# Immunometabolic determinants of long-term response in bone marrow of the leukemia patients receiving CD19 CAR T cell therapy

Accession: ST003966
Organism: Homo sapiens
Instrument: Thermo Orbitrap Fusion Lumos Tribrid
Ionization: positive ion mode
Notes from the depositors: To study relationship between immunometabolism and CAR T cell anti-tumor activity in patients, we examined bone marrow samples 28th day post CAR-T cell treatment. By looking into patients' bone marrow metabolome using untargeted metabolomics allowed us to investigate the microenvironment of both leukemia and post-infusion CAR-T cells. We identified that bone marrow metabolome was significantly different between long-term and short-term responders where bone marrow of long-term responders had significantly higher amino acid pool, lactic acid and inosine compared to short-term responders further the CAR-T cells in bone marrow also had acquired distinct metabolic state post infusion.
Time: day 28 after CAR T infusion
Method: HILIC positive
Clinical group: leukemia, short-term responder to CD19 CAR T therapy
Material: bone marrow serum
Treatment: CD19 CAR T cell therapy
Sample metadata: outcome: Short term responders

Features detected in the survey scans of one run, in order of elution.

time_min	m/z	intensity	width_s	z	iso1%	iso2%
9.05	456.9842	2.0e5	2	-	-	-
9.06	134.0448	1.4e6	2	-	-	-
9.06	376.9933	8.0e5	4	-	-	-
9.06	479.0468	7.6e5	4	1	19	-
9.06	266.1387	2.3e5	15	-	-	-
9.06	700.0138	2.2e5	2	-	-	-
9.06	226.1803	2.0e5	25	-	-	-
9.06	88.0393	1.8e5	4	-	-	-
9.06	702.0112	1.8e5	2	-	-	-
9.07	399.9964	2.4e5	8	-	-	-
9.08	110.0712	1.7e6	5	-	-	-
9.08	151.0965	7.5e5	36	-	-	-
9.08	441.9910	3.2e5	7	-	-	-
9.08	501.0788	2.0e5	14	-	-	-
9.09	128.9507	6.7e5	3	-	-	-
9.09	788.9880	3.8e5	7	1	28	-
9.09	249.1082	3.6e5	2	-	-	-
9.09	200.9717	1.8e5	15	-	-	-
9.10	350.0152	1.3e6	2	-	-	-
9.10	253.0509	3.2e5	16	-	-	-
9.10	345.9703	3.1e5	16	-	-	-
9.10	178.2867	1.8e5	4	-	-	-
9.11	143.1179	5.1e5	5	-	-	-
9.11	171.0215	3.0e5	17	-	-	-
9.11	212.0481	2.7e5	16	-	-	-
9.12	324.0018	7.0e5	17	-	-	-
9.12	113.9636	6.5e5	8	-	-	-
9.12	354.0111	2.4e5	4	-	-	-
9.12	365.9962	2.1e5	15	-	-	-
9.12	346.0556	2.1e5	8	-	-	-
9.13	111.0553	1.2e6	6	-	-	-
9.13	130.0498	4.2e5	5	-	-	-
9.13	178.2896	3.7e5	15	-	-	-
9.14	357.2495	1.0e6	3	-	-	-
9.14	151.0965	7.0e5	11	-	-	-
9.14	205.0819	7.0e5	2	-	-	-
9.14	175.1441	4.3e5	4	-	-	-
9.14	288.2535	2.4e5	28	-	-	-
9.14	144.9822	2.1e5	41	-	-	-
9.15	522.2028	2.0e6	4	1	19	-
